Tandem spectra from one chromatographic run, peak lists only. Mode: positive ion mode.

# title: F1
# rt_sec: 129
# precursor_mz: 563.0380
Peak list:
• m=139.8878 h=2
• m=156.0131 h=6
• m=245.0193 h=2
• m=271.0369 h=4
• m=273.0303 h=3
• m=279.1465 h=2
• m=291.1947 h=2
• m=293.0133 h=100
• m=293.1718 h=3
• m=294.0179 h=14
• m=295.0107 h=12
• m=295.1145 h=3
• m=311.0248 h=9
• m=376.0721 h=5

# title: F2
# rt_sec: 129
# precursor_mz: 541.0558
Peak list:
• m=116.0241 h=3
• m=151.0405 h=3
• m=156.0112 h=54
• m=267.1166 h=4
• m=267.1450 h=4
• m=271.0345 h=100
• m=272.0357 h=15
• m=273.0264 h=9
• m=315.0023 h=4
• m=318.9358 h=4
• m=320.0566 h=5
• m=329.1291 h=3
• m=401.0054 h=3
• m=414.7892 h=3

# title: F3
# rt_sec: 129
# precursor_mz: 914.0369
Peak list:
• m=156.0098 h=10
• m=253.0687 h=8
• m=271.0336 h=8
• m=287.0291 h=8
• m=293.0146 h=100
• m=294.0168 h=10
• m=294.9967 h=9
• m=311.0271 h=14
• m=621.9861 h=8
• m=644.0243 h=12
• m=818.3390 h=9
• m=822.6986 h=9
• m=896.1657 h=9
• m=896.5782 h=11

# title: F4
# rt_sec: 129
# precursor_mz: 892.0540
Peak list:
• m=156.0099 h=21
• m=271.0307 h=65
• m=272.0323 h=13
• m=273.0267 h=7
• m=331.9614 h=5
• m=345.0053 h=4
• m=347.9688 h=5
• m=393.9667 h=6
• m=415.9708 h=5
• m=540.0074 h=7
• m=558.0140 h=5
• m=622.0285 h=100
• m=623.0369 h=23
• m=645.9124 h=4

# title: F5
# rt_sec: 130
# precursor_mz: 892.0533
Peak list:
• m=156.0107 h=15
• m=254.9285 h=3
• m=271.0324 h=37
• m=272.0344 h=7
• m=273.0360 h=4
• m=285.9502 h=4
• m=415.9776 h=4
• m=455.9848 h=3
• m=477.9839 h=3
• m=540.0046 h=7
• m=558.0277 h=4
• m=598.0225 h=3
• m=622.0284 h=100
• m=623.0269 h=12

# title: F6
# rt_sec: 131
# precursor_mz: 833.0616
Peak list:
• m=271.0345 h=3
• m=293.0150 h=100
• m=294.0194 h=16
• m=295.0087 h=7
• m=311.0266 h=4
• m=313.0259 h=4
• m=370.9273 h=3
• m=560.5318 h=3
• m=563.0366 h=25
• m=564.0377 h=11
• m=565.0355 h=7
• m=710.9093 h=2

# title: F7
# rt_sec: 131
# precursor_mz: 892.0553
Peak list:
• m=156.0109 h=16
• m=207.1331 h=3
• m=271.0342 h=48
• m=272.0317 h=6
• m=273.0296 h=4
• m=331.9485 h=5
• m=393.9712 h=4
• m=457.9822 h=6
• m=475.9944 h=5
• m=540.0068 h=7
• m=622.0303 h=100
• m=623.0276 h=14
• m=624.0256 h=5
• m=702.9870 h=3

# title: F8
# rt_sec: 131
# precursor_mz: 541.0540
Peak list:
• m=116.0337 h=4
• m=151.0391 h=4
• m=156.0116 h=57
• m=271.0322 h=100
• m=272.0396 h=12
• m=273.0345 h=11
• m=285.1104 h=3
• m=317.1386 h=4
• m=318.0397 h=3
• m=363.0123 h=3
• m=406.3211 h=3
• m=442.9385 h=3
• m=520.2083 h=3
• m=539.1768 h=3

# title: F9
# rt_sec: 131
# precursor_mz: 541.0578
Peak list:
• m=108.0450 h=8
• m=136.0664 h=3
• m=156.0131 h=35
• m=221.2805 h=3
• m=232.9982 h=3
• m=269.1336 h=4
• m=270.0262 h=3
• m=271.0320 h=100
• m=272.0349 h=10
• m=273.0303 h=8
• m=273.0807 h=3
• m=364.9952 h=3
• m=451.6701 h=3
• m=492.3209 h=3

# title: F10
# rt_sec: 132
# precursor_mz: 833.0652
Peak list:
• m=271.0138 h=5
• m=293.0150 h=100
• m=294.0059 h=12
• m=323.7543 h=8
• m=412.1288 h=5
• m=551.0241 h=5
• m=563.0441 h=16
• m=597.5272 h=5
• m=600.9880 h=5
• m=621.4189 h=5
• m=622.0337 h=8
• m=705.0953 h=5
• m=710.1139 h=6
• m=830.0576 h=8

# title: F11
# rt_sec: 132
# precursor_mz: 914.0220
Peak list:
• m=293.0142 h=100
• m=294.0271 h=7
• m=295.0135 h=20
• m=311.0347 h=8
• m=313.0149 h=7
• m=349.2403 h=9
• m=439.9112 h=7
• m=497.6978 h=9
• m=534.9964 h=8
• m=644.0098 h=28
• m=659.2841 h=7
• m=720.3602 h=10
• m=759.4643 h=7
• m=897.1935 h=8

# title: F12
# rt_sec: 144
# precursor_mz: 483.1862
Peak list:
• m=167.9943 h=4
• m=184.0762 h=6
• m=189.9292 h=4
• m=204.0088 h=5
• m=222.0674 h=5
• m=233.1304 h=5
• m=241.9412 h=5
• m=250.1072 h=6
• m=285.1011 h=5
• m=301.0770 h=4
• m=308.0836 h=4
• m=309.0738 h=4
• m=481.1730 h=6
• m=483.1841 h=100

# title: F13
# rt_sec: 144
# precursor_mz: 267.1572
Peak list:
• m=84.9579 h=9
• m=130.9963 h=7
• m=134.9434 h=6
• m=153.0913 h=7
• m=189.0613 h=9
• m=217.0013 h=6
• m=221.0611 h=9
• m=244.9696 h=9
• m=258.0430 h=11
• m=261.9668 h=7
• m=263.0892 h=8
• m=267.1581 h=100

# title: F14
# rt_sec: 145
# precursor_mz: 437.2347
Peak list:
• m=229.9216 h=8
• m=257.0420 h=8
• m=262.9610 h=12
• m=277.1014 h=7
• m=282.0754 h=10
• m=282.1315 h=7
• m=301.0939 h=11
• m=304.9269 h=8
• m=305.1801 h=7
• m=312.9153 h=9
• m=362.8265 h=8
• m=381.0630 h=11
• m=405.0101 h=9
• m=437.2394 h=100

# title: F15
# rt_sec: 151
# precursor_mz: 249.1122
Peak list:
• m=83.0246 h=8
• m=129.0716 h=9
• m=147.0655 h=7
• m=152.0672 h=9
• m=161.0624 h=6
• m=161.1028 h=8
• m=171.0503 h=7
• m=175.0770 h=6
• m=178.9717 h=8
• m=187.0744 h=13
• m=204.0801 h=13
• m=216.0905 h=8
• m=229.0691 h=6
• m=249.1154 h=100

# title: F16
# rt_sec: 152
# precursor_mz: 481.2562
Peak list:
• m=219.1121 h=10
• m=266.0670 h=9
• m=267.1383 h=9
• m=267.1630 h=9
• m=267.9837 h=8
• m=268.9891 h=8
• m=270.9573 h=9
• m=291.1229 h=8
• m=303.1456 h=9
• m=331.0716 h=8
• m=381.1735 h=8
• m=420.1066 h=8
• m=436.8874 h=9
• m=481.2625 h=100

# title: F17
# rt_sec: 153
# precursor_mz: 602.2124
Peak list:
• m=207.1054 h=6
• m=221.0241 h=10
• m=246.9543 h=6
• m=249.0435 h=6
• m=249.1138 h=100
• m=250.1220 h=7
• m=251.1520 h=6
• m=266.0507 h=7
• m=267.1219 h=27
• m=308.0659 h=6
• m=373.1143 h=6
• m=537.1765 h=6
• m=599.5416 h=8
• m=600.3914 h=8

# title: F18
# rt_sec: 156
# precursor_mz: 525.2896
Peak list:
• m=166.0778 h=7
• m=182.0526 h=6
• m=187.0580 h=7
• m=198.0229 h=7
• m=219.1021 h=15
• m=251.1182 h=6
• m=265.1432 h=6
• m=290.0746 h=6
• m=328.0331 h=7
• m=367.1589 h=6
• m=390.9054 h=6
• m=404.0953 h=8
• m=495.5758 h=6
• m=525.2924 h=100

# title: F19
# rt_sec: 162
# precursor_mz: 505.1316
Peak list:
• m=123.0316 h=6
• m=181.0471 h=8
• m=285.0829 h=8
• m=303.0768 h=6
• m=369.0647 h=6
• m=389.0275 h=8
• m=392.4392 h=7
• m=436.9560 h=6
• m=462.9841 h=6
• m=496.8135 h=7
• m=502.1085 h=7
• m=502.2454 h=7
• m=503.2038 h=6
• m=505.1343 h=100

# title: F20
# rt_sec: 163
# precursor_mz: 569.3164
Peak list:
• m=160.9942 h=3
• m=181.0508 h=9
• m=273.0310 h=5
• m=286.0302 h=3
• m=291.0374 h=9
• m=292.0399 h=4
• m=344.0256 h=3
• m=413.0527 h=4
• m=428.0650 h=4
• m=461.1189 h=3
• m=498.1281 h=3
• m=516.9757 h=3
• m=549.1750 h=4
• m=569.3146 h=100

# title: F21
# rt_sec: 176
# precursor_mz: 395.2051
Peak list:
• m=212.0679 h=3
• m=263.0894 h=3
• m=287.0734 h=3
• m=307.1230 h=3
• m=318.0986 h=5
• m=318.8636 h=3
• m=319.2055 h=3
• m=351.0128 h=4
• m=370.1896 h=5
• m=379.6763 h=3
• m=382.0215 h=3
• m=393.1896 h=14
• m=393.2280 h=5
• m=395.2047 h=100

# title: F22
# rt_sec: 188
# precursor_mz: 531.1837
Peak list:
• m=125.0652 h=5
• m=181.0493 h=13
• m=183.0557 h=4
• m=199.9416 h=4
• m=231.0492 h=3
• m=248.0002 h=4
• m=306.0632 h=4
• m=325.0891 h=4
• m=338.0688 h=3
• m=343.0934 h=4
• m=404.0761 h=4
• m=420.0963 h=4
• m=529.2092 h=4
• m=531.1862 h=100

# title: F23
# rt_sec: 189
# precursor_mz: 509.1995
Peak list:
• m=125.0236 h=7
• m=181.0516 h=100
• m=182.0498 h=11
• m=199.0610 h=25
• m=220.0895 h=5
• m=271.0498 h=6
• m=295.0500 h=6
• m=311.1306 h=6
• m=325.0933 h=13
• m=343.0991 h=15
• m=344.1222 h=8
• m=389.4323 h=6
• m=456.5204 h=6
• m=507.3060 h=8

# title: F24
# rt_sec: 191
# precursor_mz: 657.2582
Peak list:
• m=140.0427 h=7
• m=163.0705 h=7
• m=169.0549 h=8
• m=171.9964 h=8
• m=180.0855 h=9
• m=181.0502 h=100
• m=199.0661 h=9
• m=218.1058 h=9
• m=291.0426 h=7
• m=343.1059 h=20
• m=379.3595 h=9
• m=503.9095 h=9
• m=530.0081 h=11
• m=622.0292 h=9

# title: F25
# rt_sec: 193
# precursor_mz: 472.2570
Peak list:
• m=90.0643 h=9
• m=137.0939 h=9
• m=166.0923 h=16
• m=207.0060 h=9
• m=241.0201 h=8
• m=252.2074 h=8
• m=285.0656 h=11
• m=305.1717 h=14
• m=318.0093 h=10
• m=361.0723 h=8
• m=379.0409 h=8
• m=455.0947 h=10
• m=461.2721 h=8
• m=472.2543 h=100

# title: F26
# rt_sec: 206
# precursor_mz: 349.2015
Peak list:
• m=175.0316 h=6
• m=191.9801 h=6
• m=222.9661 h=5
• m=227.1075 h=6
• m=228.9710 h=5
• m=232.1287 h=6
• m=278.8980 h=6
• m=308.1340 h=6
• m=314.0250 h=7
• m=323.1552 h=8
• m=333.1322 h=6
• m=347.1339 h=6
• m=347.1871 h=13
• m=349.1969 h=100

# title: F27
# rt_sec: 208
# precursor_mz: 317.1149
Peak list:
• m=107.0476 h=36
• m=158.9973 h=9
• m=177.0052 h=10
• m=185.0419 h=25
• m=219.0200 h=10
• m=236.0999 h=10
• m=249.0304 h=15
• m=251.0942 h=15
• m=260.1000 h=12
• m=281.1551 h=13
• m=283.1736 h=15
• m=291.0243 h=16
• m=309.0529 h=10
• m=317.1179 h=100

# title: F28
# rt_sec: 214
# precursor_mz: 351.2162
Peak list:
• m=136.9241 h=7
• m=152.0424 h=8
• m=182.0578 h=8
• m=208.0760 h=9
• m=229.0199 h=8
• m=231.1022 h=7
• m=298.1370 h=9
• m=305.0569 h=10
• m=311.0716 h=8
• m=314.6615 h=9
• m=337.1455 h=11
• m=349.1553 h=12
• m=349.1991 h=28
• m=351.2137 h=100

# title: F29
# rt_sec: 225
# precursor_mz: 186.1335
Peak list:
• m=77.0042 h=11
• m=107.0031 h=9
• m=123.1182 h=9
• m=127.0904 h=12
• m=128.9492 h=10
• m=145.1069 h=24
• m=146.1128 h=10
• m=151.0709 h=8
• m=163.1152 h=100
• m=163.9411 h=18
• m=164.1133 h=10
• m=166.9584 h=11
• m=169.0872 h=9
• m=181.1258 h=72

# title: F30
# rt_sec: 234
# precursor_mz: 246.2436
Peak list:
• m=135.0032 h=7
• m=155.0299 h=8
• m=167.1439 h=7
• m=171.0249 h=7
• m=176.0754 h=9
• m=187.1444 h=8
• m=207.0127 h=6
• m=209.0554 h=7
• m=211.0087 h=8
• m=214.0197 h=7
• m=222.0809 h=9
• m=223.9990 h=8
• m=225.0350 h=6
• m=246.2438 h=100

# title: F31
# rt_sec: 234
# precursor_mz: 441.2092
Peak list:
• m=83.0872 h=13
• m=128.0130 h=9
• m=135.0788 h=12
• m=137.0506 h=7
• m=183.9196 h=9
• m=184.1320 h=7
• m=199.0319 h=11
• m=244.0148 h=7
• m=276.1404 h=11
• m=328.0357 h=8
• m=341.0985 h=11
• m=369.0849 h=15
• m=425.2928 h=8
• m=441.2115 h=100

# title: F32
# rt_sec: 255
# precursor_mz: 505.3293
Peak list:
• m=158.0780 h=9
• m=172.9500 h=9
• m=183.1344 h=8
• m=195.0869 h=8
• m=210.0484 h=8
• m=305.9663 h=10
• m=311.9800 h=10
• m=323.1221 h=9
• m=336.0869 h=10
• m=355.9746 h=8
• m=389.0842 h=16
• m=405.1663 h=8
• m=463.0444 h=10
• m=505.3315 h=100

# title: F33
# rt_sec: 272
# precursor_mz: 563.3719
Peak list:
• m=124.0470 h=6
• m=204.1340 h=7
• m=263.1583 h=6
• m=316.9918 h=5
• m=373.1839 h=9
• m=378.0753 h=7
• m=387.1981 h=5
• m=428.0819 h=6
• m=435.1193 h=6
• m=463.9594 h=6
• m=517.0789 h=6
• m=551.1132 h=5
• m=561.3028 h=6
• m=563.3765 h=100

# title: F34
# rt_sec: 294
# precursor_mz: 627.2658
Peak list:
• m=227.1265 h=19
• m=228.9091 h=14
• m=263.0844 h=20
• m=395.9789 h=12
• m=402.7083 h=12
• m=439.1673 h=15
• m=455.9852 h=12
• m=479.9954 h=12
• m=609.9387 h=13
• m=622.0226 h=20
• m=624.0344 h=100
• m=624.4263 h=12
• m=625.0352 h=17
• m=627.2614 h=55

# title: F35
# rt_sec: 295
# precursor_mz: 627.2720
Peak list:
• m=163.1097 h=7
• m=214.9477 h=7
• m=231.0571 h=8
• m=268.9271 h=8
• m=286.9543 h=7
• m=467.7483 h=8
• m=471.1926 h=7
• m=540.0183 h=13
• m=542.0165 h=7
• m=622.0291 h=8
• m=624.0330 h=100
• m=625.0356 h=26
• m=625.3539 h=8
• m=627.2648 h=27

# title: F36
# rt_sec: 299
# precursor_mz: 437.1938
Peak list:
• m=181.0303 h=6
• m=183.1216 h=5
• m=201.0383 h=4
• m=225.1610 h=4
• m=247.1582 h=4
• m=291.0005 h=4
• m=321.1611 h=4
• m=335.2259 h=4
• m=341.1406 h=5
• m=370.9886 h=5
• m=412.0148 h=4
• m=432.1665 h=6
• m=435.4957 h=5
• m=437.1957 h=100

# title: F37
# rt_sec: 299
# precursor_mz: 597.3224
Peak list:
• m=116.0795 h=7
• m=175.1290 h=7
• m=295.0573 h=7
• m=296.1025 h=7
• m=409.2238 h=17
• m=435.7690 h=6
• m=437.1896 h=12
• m=438.1989 h=15
• m=438.2405 h=8
• m=457.4255 h=7
• m=536.1585 h=12
• m=549.2347 h=6
• m=595.3418 h=12
• m=597.3270 h=100

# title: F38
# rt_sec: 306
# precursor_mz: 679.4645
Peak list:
• m=109.1026 h=13
• m=155.1061 h=9
• m=160.0890 h=13
• m=249.1072 h=10
• m=293.1610 h=9
• m=303.2354 h=9
• m=353.2069 h=9
• m=420.9792 h=10
• m=429.9306 h=11
• m=489.2886 h=10
• m=491.9068 h=14
• m=515.1176 h=10
• m=607.4117 h=10
• m=679.4580 h=100

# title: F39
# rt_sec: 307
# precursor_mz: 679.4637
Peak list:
• m=263.0963 h=7
• m=273.9668 h=7
• m=333.0672 h=6
• m=358.9750 h=6
• m=394.1516 h=8
• m=437.1900 h=7
• m=445.1770 h=7
• m=504.1308 h=7
• m=520.2349 h=6
• m=544.3210 h=6
• m=577.5055 h=7
• m=578.3995 h=9
• m=641.2934 h=8
• m=679.4584 h=100

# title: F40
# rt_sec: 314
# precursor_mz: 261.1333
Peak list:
• m=102.9715 h=10
• m=121.1031 h=12
• m=147.0556 h=9
• m=159.1179 h=7
• m=186.9923 h=8
• m=190.9871 h=8
• m=194.9979 h=6
• m=205.9771 h=11
• m=219.0152 h=11
• m=221.1394 h=10
• m=223.0124 h=10
• m=227.9973 h=9
• m=235.0792 h=10
• m=261.1319 h=100

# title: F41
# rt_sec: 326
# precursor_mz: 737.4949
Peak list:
• m=313.2373 h=89
• m=344.3848 h=48
• m=359.2056 h=44
• m=362.0474 h=44
• m=389.1188 h=100
• m=416.6601 h=46
• m=515.0614 h=44
• m=521.2141 h=44
• m=640.9865 h=46
• m=670.9429 h=74
• m=675.1901 h=57
• m=733.4323 h=52
• m=735.3707 h=63
• m=735.8984 h=54

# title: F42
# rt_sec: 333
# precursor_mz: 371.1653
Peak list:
• m=97.0639 h=15
• m=129.0539 h=15
• m=148.1149 h=13
• m=209.0741 h=16
• m=250.9187 h=15
• m=286.1687 h=14
• m=298.9749 h=14
• m=330.9945 h=16
• m=333.2783 h=17
• m=339.0011 h=24
• m=348.9971 h=28
• m=360.2156 h=14
• m=369.2877 h=17
• m=371.1606 h=100

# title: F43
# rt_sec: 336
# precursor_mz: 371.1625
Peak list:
• m=95.0870 h=8
• m=99.9876 h=9
• m=131.0830 h=10
• m=271.2210 h=10
• m=275.0893 h=11
• m=328.9165 h=11
• m=337.9772 h=10
• m=337.9994 h=8
• m=339.0222 h=12
• m=346.2161 h=21
• m=347.2176 h=10
• m=349.9993 h=8
• m=358.0102 h=8
• m=371.1620 h=100

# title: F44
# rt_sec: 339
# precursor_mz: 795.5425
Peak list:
• m=135.0813 h=9
• m=159.0838 h=10
• m=323.1411 h=8
• m=429.1793 h=7
• m=430.1079 h=9
• m=455.1916 h=8
• m=551.0282 h=8
• m=551.1021 h=11
• m=554.8907 h=9
• m=582.6480 h=10
• m=605.1534 h=8
• m=718.1545 h=12
• m=771.1743 h=8
• m=795.5488 h=100

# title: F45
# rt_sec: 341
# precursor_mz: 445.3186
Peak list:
• m=279.2265 h=9
• m=343.1974 h=7
• m=349.9506 h=8
• m=363.3114 h=14
• m=365.1521 h=10
• m=378.1330 h=9
• m=401.1684 h=8
• m=401.4337 h=9
• m=419.1753 h=29
• m=437.1855 h=11
• m=437.2179 h=14
• m=442.1850 h=12
• m=443.3288 h=14
• m=445.3136 h=100

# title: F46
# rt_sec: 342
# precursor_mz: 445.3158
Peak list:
• m=259.0129 h=8
• m=277.0056 h=8
• m=282.0099 h=7
• m=291.0212 h=7
• m=302.0489 h=7
• m=363.3093 h=15
• m=369.0597 h=7
• m=401.1770 h=18
• m=401.6614 h=17
• m=410.1695 h=7
• m=419.1798 h=48
• m=437.1864 h=19
• m=443.2075 h=10
• m=445.3115 h=100

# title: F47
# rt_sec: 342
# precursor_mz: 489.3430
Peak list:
• m=152.9356 h=9
• m=240.0237 h=8
• m=259.0019 h=10
• m=277.0052 h=14
• m=371.1660 h=9
• m=401.1550 h=16
• m=419.1776 h=63
• m=420.1851 h=18
• m=437.1830 h=17
• m=438.1917 h=15
• m=442.1909 h=36
• m=460.2066 h=9
• m=487.2261 h=15
• m=489.3404 h=100

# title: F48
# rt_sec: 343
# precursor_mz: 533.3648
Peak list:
• m=152.9335 h=8
• m=183.0515 h=9
• m=231.0195 h=9
• m=296.1357 h=8
• m=347.0526 h=10
• m=371.1664 h=9
• m=392.1938 h=8
• m=412.0478 h=13
• m=437.2380 h=8
• m=473.1840 h=10
• m=516.9421 h=9
• m=520.3393 h=7
• m=531.2540 h=15
• m=533.3713 h=100

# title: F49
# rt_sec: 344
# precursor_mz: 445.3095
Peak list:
• m=189.1119 h=5
• m=258.9912 h=7
• m=277.0086 h=6
• m=361.0491 h=5
• m=374.0795 h=5
• m=401.1551 h=16
• m=402.1614 h=4
• m=412.6794 h=5
• m=419.1772 h=29
• m=420.1842 h=6
• m=426.3206 h=5
• m=437.1885 h=23
• m=442.1966 h=17
• m=445.3129 h=100

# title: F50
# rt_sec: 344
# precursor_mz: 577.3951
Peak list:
• m=191.1046 h=6
• m=203.0266 h=6
• m=296.8642 h=8
• m=334.0961 h=6
• m=367.0213 h=7
• m=492.1727 h=8
• m=494.5984 h=11
• m=497.0147 h=12
• m=526.2257 h=8
• m=531.0292 h=8
• m=557.5829 h=7
• m=563.2958 h=8
• m=575.2776 h=19
• m=577.3927 h=100

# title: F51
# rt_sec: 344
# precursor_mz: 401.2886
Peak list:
• m=117.9580 h=7
• m=136.1202 h=7
• m=168.0019 h=5
• m=238.0866 h=6
• m=240.9869 h=5
• m=256.1687 h=5
• m=271.0315 h=9
• m=368.0074 h=7
• m=369.0215 h=9
• m=370.2693 h=5
• m=391.2179 h=13
• m=399.3039 h=15
• m=399.7724 h=7
• m=401.2895 h=100

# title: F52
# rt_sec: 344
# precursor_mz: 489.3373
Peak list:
• m=260.9938 h=10
• m=277.0026 h=12
• m=351.1312 h=7
• m=371.1655 h=7
• m=383.1639 h=13
• m=401.1727 h=24
• m=419.1779 h=73
• m=437.1933 h=46
• m=438.1883 h=9
• m=442.1921 h=34
• m=443.1979 h=9
• m=465.1669 h=7
• m=487.2344 h=13
• m=489.3409 h=100

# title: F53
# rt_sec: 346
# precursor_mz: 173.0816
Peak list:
• m=84.9597 h=7
• m=125.0255 h=3
• m=132.0036 h=4
• m=133.9229 h=3
• m=148.9758 h=3
• m=149.9420 h=10
• m=150.0146 h=13
• m=154.0426 h=3
• m=154.0975 h=3
• m=155.1108 h=6
• m=161.0643 h=3
• m=167.9537 h=7
• m=168.9971 h=4
• m=173.0777 h=100

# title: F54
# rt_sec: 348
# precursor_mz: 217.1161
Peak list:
• m=148.9986 h=29
• m=155.0005 h=43
• m=173.0843 h=73
• m=175.0950 h=71
• m=183.0179 h=29
• m=192.9980 h=100

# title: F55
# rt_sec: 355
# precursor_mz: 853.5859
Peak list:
• m=123.0829 h=9
• m=373.1760 h=9
• m=503.5349 h=9
• m=519.5400 h=11
• m=558.9097 h=10
• m=580.2135 h=9
• m=582.2906 h=9
• m=584.0588 h=9
• m=714.2225 h=11
• m=790.0833 h=10
• m=809.0451 h=13
• m=843.4354 h=12
• m=851.5995 h=8
• m=853.5895 h=100

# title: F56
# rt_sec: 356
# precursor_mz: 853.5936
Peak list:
• m=284.9400 h=7
• m=305.2173 h=8
• m=372.1177 h=7
• m=383.1715 h=6
• m=385.1836 h=7
• m=423.3025 h=7
• m=487.2378 h=8
• m=489.6596 h=7
• m=587.2541 h=8
• m=611.4173 h=7
• m=700.9851 h=6
• m=807.5095 h=7
• m=831.5071 h=7
• m=853.5877 h=100

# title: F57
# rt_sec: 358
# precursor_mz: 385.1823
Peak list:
• m=111.0438 h=7
• m=181.1063 h=8
• m=190.0363 h=7
• m=192.1446 h=6
• m=270.9950 h=7
• m=303.0203 h=5
• m=328.6522 h=6
• m=329.1979 h=7
• m=337.1736 h=5
• m=347.0261 h=6
• m=382.6916 h=5
• m=383.1823 h=11
• m=383.2628 h=15
• m=385.1803 h=100

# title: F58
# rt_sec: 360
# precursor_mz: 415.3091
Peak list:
• m=112.9216 h=9
• m=121.1010 h=9
• m=137.1016 h=8
• m=180.9806 h=9
• m=204.0276 h=9
• m=255.0374 h=10
• m=259.0869 h=12
• m=275.1204 h=12
• m=290.9248 h=11
• m=327.9751 h=13
• m=379.1651 h=11
• m=407.0781 h=12
• m=413.3376 h=11
• m=415.3062 h=100

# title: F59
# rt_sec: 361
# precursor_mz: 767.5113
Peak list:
• m=246.9535 h=6
• m=322.0765 h=6
• m=372.7746 h=10
• m=398.1078 h=6
• m=427.2043 h=6
• m=498.0897 h=7
• m=509.2442 h=11
• m=659.2436 h=6
• m=660.7819 h=8
• m=669.1661 h=7
• m=723.4471 h=7
• m=763.4981 h=9
• m=765.4922 h=16
• m=767.5178 h=100

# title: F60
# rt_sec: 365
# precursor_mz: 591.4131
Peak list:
• m=129.0551 h=6
• m=176.1534 h=7
• m=255.0729 h=8
• m=345.2093 h=6
• m=366.0357 h=7
• m=403.1468 h=9
• m=433.0369 h=8
• m=438.2027 h=8
• m=477.9873 h=9
• m=514.2435 h=9
• m=522.6352 h=8
• m=586.1088 h=7
• m=587.2578 h=10
• m=591.4100 h=100

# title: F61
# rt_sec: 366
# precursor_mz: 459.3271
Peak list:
• m=109.1007 h=3
• m=173.1233 h=3
• m=187.1130 h=3
• m=350.4345 h=3
• m=359.2439 h=6
• m=363.6973 h=4
• m=410.6804 h=4
• m=413.2011 h=4
• m=415.1631 h=4
• m=433.1891 h=14
• m=433.2224 h=6
• m=447.0149 h=4
• m=457.3554 h=5
• m=459.3315 h=100

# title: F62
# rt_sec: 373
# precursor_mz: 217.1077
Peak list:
• m=171.9447 h=7
• m=176.9527 h=6
• m=193.0030 h=7
• m=198.1872 h=5
• m=207.9883 h=10
• m=209.0318 h=6
• m=217.1045 h=100

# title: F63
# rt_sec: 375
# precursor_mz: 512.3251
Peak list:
• m=85.1016 h=8
• m=139.1479 h=8
• m=171.0946 h=8
• m=203.1757 h=8
• m=221.1760 h=11
• m=249.1562 h=11
• m=371.0841 h=9
• m=403.2788 h=8
• m=429.4693 h=8
• m=435.1487 h=9
• m=455.1149 h=10
• m=509.2681 h=17
• m=509.7840 h=9
• m=512.3277 h=100

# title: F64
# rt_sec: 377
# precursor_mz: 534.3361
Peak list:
• m=133.0848 h=9
• m=144.0836 h=10
• m=155.1105 h=6
• m=166.0862 h=6
• m=190.1178 h=6
• m=221.1357 h=12
• m=269.2076 h=6
• m=272.9347 h=6
• m=455.7279 h=7
• m=472.9709 h=6
• m=531.3270 h=10
• m=531.8363 h=7
• m=532.8163 h=6
• m=534.3384 h=100

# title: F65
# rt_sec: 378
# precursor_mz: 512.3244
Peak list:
• m=85.0995 h=4
• m=89.0588 h=6
• m=133.0899 h=4
• m=141.1695 h=4
• m=146.0897 h=5
• m=164.1102 h=4
• m=177.1107 h=8
• m=188.0940 h=6
• m=199.1381 h=4
• m=287.1869 h=6
• m=509.3168 h=6
• m=509.8205 h=10
• m=510.3327 h=10
• m=512.3235 h=100

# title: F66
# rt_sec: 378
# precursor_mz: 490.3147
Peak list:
• m=118.0904 h=8
• m=133.0836 h=18
• m=155.1001 h=13
• m=167.0775 h=8
• m=199.1267 h=10
• m=210.1175 h=9
• m=213.9613 h=7
• m=232.1288 h=7
• m=302.1059 h=10
• m=310.1970 h=8
• m=450.1889 h=7
• m=469.2066 h=8
• m=471.3101 h=9
• m=490.3101 h=100

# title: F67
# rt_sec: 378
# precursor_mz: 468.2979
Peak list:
• m=111.1184 h=5
• m=133.0862 h=7
• m=155.0970 h=5
• m=169.1871 h=5
• m=207.0332 h=5
• m=255.0659 h=5
• m=259.1667 h=5
• m=323.1087 h=7
• m=391.3436 h=6
• m=446.1107 h=7
• m=465.3087 h=6
• m=466.2960 h=5
• m=466.3611 h=5
• m=468.2978 h=100

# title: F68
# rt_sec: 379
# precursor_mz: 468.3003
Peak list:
• m=89.0588 h=4
• m=133.0866 h=6
• m=177.1132 h=6
• m=188.1007 h=5
• m=199.1305 h=4
• m=207.0518 h=3
• m=385.7447 h=3
• m=391.3402 h=4
• m=465.2865 h=4
• m=465.7838 h=4
• m=466.2967 h=8
• m=466.3358 h=3
• m=466.7963 h=4
• m=468.3014 h=100

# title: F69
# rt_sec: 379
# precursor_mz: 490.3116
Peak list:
• m=89.0600 h=8
• m=99.1174 h=4
• m=124.0789 h=5
• m=183.1053 h=5
• m=289.1225 h=5
• m=334.9604 h=4
• m=375.1832 h=5
• m=413.3218 h=7
• m=475.9858 h=4
• m=479.7699 h=4
• m=487.3043 h=6
• m=488.3026 h=7
• m=488.3271 h=6
• m=490.3117 h=100

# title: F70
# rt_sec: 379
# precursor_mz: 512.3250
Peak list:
• m=90.0606 h=5
• m=117.0936 h=7
• m=133.0873 h=16
• m=167.0955 h=5
• m=190.0993 h=6
• m=199.1221 h=10
• m=216.9370 h=5
• m=287.1803 h=6
• m=289.2058 h=7
• m=327.2070 h=6
• m=449.2705 h=6
• m=468.3885 h=7
• m=509.3233 h=9
• m=512.3210 h=100

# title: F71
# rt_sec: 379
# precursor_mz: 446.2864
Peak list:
• m=111.0753 h=6
• m=133.0873 h=9
• m=146.0957 h=4
• m=177.1155 h=10
• m=189.0432 h=4
• m=230.1632 h=4
• m=277.9890 h=5
• m=351.7014 h=4
• m=383.2706 h=4
• m=417.1542 h=5
• m=421.0033 h=4
• m=426.0252 h=4
• m=427.3550 h=5
• m=446.2864 h=100

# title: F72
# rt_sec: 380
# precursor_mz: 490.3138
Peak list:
• m=80.0513 h=4
• m=133.0857 h=8
• m=170.2005 h=5
• m=191.2125 h=5
• m=333.1624 h=4
• m=355.7239 h=4
• m=383.0636 h=4
• m=426.1925 h=4
• m=450.1721 h=4
• m=465.7867 h=4
• m=487.3127 h=18
• m=487.8159 h=6
• m=488.3105 h=6
• m=490.3110 h=100

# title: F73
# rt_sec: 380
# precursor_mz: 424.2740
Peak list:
• m=89.0609 h=14
• m=102.0641 h=8
• m=111.0737 h=12
• m=133.0852 h=27
• m=176.1499 h=6
• m=210.1177 h=10
• m=220.9302 h=7
• m=243.1512 h=7
• m=271.2420 h=7
• m=405.4201 h=7
• m=406.3264 h=7
• m=421.7604 h=9
• m=422.2666 h=11
• m=424.2737 h=100

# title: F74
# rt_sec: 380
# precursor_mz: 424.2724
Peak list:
• m=87.0483 h=2
• m=89.0603 h=5
• m=117.0876 h=2
• m=133.0853 h=8
• m=155.0956 h=2
• m=177.1117 h=7
• m=199.1222 h=3
• m=206.0025 h=2
• m=223.0165 h=2
• m=232.1312 h=2
• m=347.3128 h=3
• m=421.7585 h=3
• m=422.2639 h=5
• m=424.2728 h=100

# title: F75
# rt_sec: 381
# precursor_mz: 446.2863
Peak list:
• m=89.0624 h=4
• m=102.0671 h=7
• m=120.0775 h=4
• m=124.0822 h=5
• m=133.0893 h=5
• m=177.0224 h=4
• m=223.1449 h=4
• m=300.9892 h=4
• m=351.1988 h=7
• m=382.0992 h=4
• m=402.8693 h=4
• m=435.2901 h=5
• m=443.7709 h=4
• m=446.2842 h=100

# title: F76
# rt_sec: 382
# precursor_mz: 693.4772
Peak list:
• m=691.3820 h=1
• m=693.4759 h=100

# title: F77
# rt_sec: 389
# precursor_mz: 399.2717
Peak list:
• m=111.9705 h=5
• m=121.0997 h=5
• m=143.0922 h=4
• m=149.0152 h=4
• m=155.0955 h=6
• m=242.9664 h=5
• m=279.1850 h=4
• m=283.2658 h=5
• m=292.0529 h=6
• m=299.2643 h=5
• m=340.1321 h=5
• m=382.3387 h=5
• m=391.7030 h=4
• m=399.2745 h=100

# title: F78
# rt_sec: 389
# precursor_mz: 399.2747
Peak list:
• m=113.9686 h=5
• m=115.9589 h=5
• m=125.0247 h=5
• m=151.9669 h=6
• m=159.1335 h=5
• m=177.9971 h=4
• m=191.0213 h=4
• m=228.9269 h=4
• m=295.9705 h=5
• m=345.9686 h=4
• m=357.0222 h=6
• m=373.9618 h=4
• m=380.9627 h=7
• m=399.2699 h=100

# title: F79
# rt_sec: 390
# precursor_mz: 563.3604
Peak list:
• m=133.0824 h=5
• m=141.1625 h=7
• m=188.1062 h=8
• m=223.1333 h=9
• m=242.2862 h=6
• m=284.1760 h=6
• m=400.1825 h=6
• m=446.0179 h=6
• m=493.0516 h=8
• m=510.0484 h=10
• m=519.0198 h=7
• m=519.5309 h=6
• m=561.3157 h=6
• m=561.3934 h=100

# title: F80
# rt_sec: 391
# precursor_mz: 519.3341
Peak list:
• m=86.1094 h=5
• m=133.0860 h=4
• m=205.0919 h=4
• m=276.9750 h=5
• m=309.0501 h=5
• m=351.0634 h=6
• m=375.0690 h=4
• m=404.4448 h=4
• m=411.1360 h=5
• m=417.7597 h=6
• m=430.9047 h=5
• m=477.1474 h=5
• m=517.3740 h=100
• m=519.3353 h=75

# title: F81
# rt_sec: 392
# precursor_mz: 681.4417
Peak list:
• m=109.1023 h=7
• m=133.0842 h=14
• m=246.9206 h=8
• m=337.1617 h=8
• m=383.0645 h=9
• m=493.3182 h=11
• m=542.7371 h=9
• m=606.3041 h=8
• m=621.3363 h=7
• m=642.0158 h=8
• m=674.8872 h=7
• m=678.4617 h=11
• m=679.4489 h=12
• m=681.4351 h=100

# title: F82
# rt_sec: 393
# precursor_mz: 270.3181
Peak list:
• m=108.0482 h=5
• m=110.9771 h=4
• m=135.0035 h=6
• m=169.1996 h=4
• m=187.0566 h=4
• m=193.1260 h=4
• m=230.9924 h=6
• m=257.0843 h=5
• m=260.0772 h=3
• m=270.3154 h=100

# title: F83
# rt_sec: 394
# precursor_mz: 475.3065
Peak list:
• m=85.1112 h=8
• m=137.1030 h=9
• m=175.1354 h=7
• m=212.9031 h=11
• m=227.0614 h=10
• m=233.0755 h=7
• m=249.1886 h=6
• m=283.2516 h=10
• m=322.8188 h=8
• m=349.1483 h=8
• m=415.3358 h=9
• m=419.2714 h=9
• m=473.3470 h=37
• m=475.3028 h=100

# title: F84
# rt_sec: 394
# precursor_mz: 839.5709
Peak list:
• m=173.0444 h=9
• m=184.0708 h=6
• m=314.9089 h=6
• m=389.1997 h=6
• m=407.9402 h=8
• m=431.2272 h=6
• m=469.1479 h=7
• m=496.2141 h=6
• m=506.2464 h=6
• m=610.0704 h=6
• m=613.3276 h=6
• m=657.3135 h=6
• m=837.6362 h=7
• m=839.5632 h=100

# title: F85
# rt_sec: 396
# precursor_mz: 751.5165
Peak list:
• m=137.0940 h=3
• m=204.0918 h=3
• m=493.6810 h=3
• m=548.8910 h=2
• m=563.2918 h=3
• m=576.3136 h=3
• m=614.7106 h=3
• m=698.7524 h=4
• m=717.3796 h=3
• m=740.1848 h=4
• m=748.2537 h=5
• m=748.5089 h=4
• m=749.4440 h=8
• m=751.5211 h=100

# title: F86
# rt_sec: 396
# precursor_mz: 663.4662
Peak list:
• m=177.0168 h=5
• m=184.0739 h=5
• m=194.1239 h=6
• m=250.2618 h=6
• m=441.0373 h=5
• m=481.3229 h=5
• m=509.3724 h=5
• m=528.8280 h=5
• m=573.1262 h=8
• m=631.6041 h=5
• m=649.4140 h=5
• m=661.4022 h=6
• m=661.4766 h=6
• m=663.4650 h=100

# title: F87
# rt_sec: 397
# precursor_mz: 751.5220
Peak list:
• m=129.0501 h=4
• m=136.1242 h=6
• m=149.0809 h=6
• m=176.1120 h=3
• m=235.9974 h=5
• m=367.9690 h=3
• m=436.0652 h=4
• m=524.1093 h=3
• m=531.7592 h=5
• m=553.0551 h=3
• m=573.2609 h=3
• m=619.1227 h=5
• m=749.4635 h=5
• m=751.5164 h=100

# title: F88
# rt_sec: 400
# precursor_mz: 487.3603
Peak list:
• m=130.9966 h=5
• m=140.1107 h=8
• m=172.9594 h=6
• m=296.2041 h=7
• m=312.9624 h=5
• m=369.2734 h=8
• m=382.3518 h=7
• m=413.3719 h=6
• m=427.3160 h=9
• m=428.3165 h=5
• m=442.0091 h=5
• m=485.3637 h=7
• m=485.4076 h=7
• m=487.3566 h=100

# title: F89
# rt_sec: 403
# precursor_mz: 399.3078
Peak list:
• m=131.9740 h=6
• m=133.0156 h=6
• m=147.1158 h=8
• m=151.1505 h=6
• m=163.1515 h=6
• m=170.9662 h=8
• m=179.0449 h=9
• m=329.0778 h=6
• m=351.1318 h=6
• m=359.1863 h=6
• m=366.9896 h=7
• m=367.9735 h=8
• m=376.2206 h=9
• m=399.3125 h=100

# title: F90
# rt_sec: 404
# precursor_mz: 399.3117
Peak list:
• m=107.0831 h=9
• m=114.9643 h=7
• m=115.9699 h=7
• m=175.0166 h=12
• m=177.9787 h=7
• m=210.1319 h=9
• m=231.0925 h=8
• m=268.8208 h=10
• m=287.1310 h=13
• m=296.9389 h=8
• m=358.9981 h=7
• m=397.1216 h=9
• m=397.3317 h=11
• m=399.3109 h=100

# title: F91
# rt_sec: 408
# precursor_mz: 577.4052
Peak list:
• m=99.0810 h=8
• m=149.1338 h=7
• m=157.1019 h=6
• m=181.1161 h=9
• m=235.0774 h=7
• m=330.9984 h=6
• m=347.7057 h=6
• m=390.0415 h=6
• m=397.3464 h=100
• m=398.3546 h=19
• m=416.2477 h=8
• m=429.8664 h=6
• m=515.0436 h=6
• m=575.4166 h=10
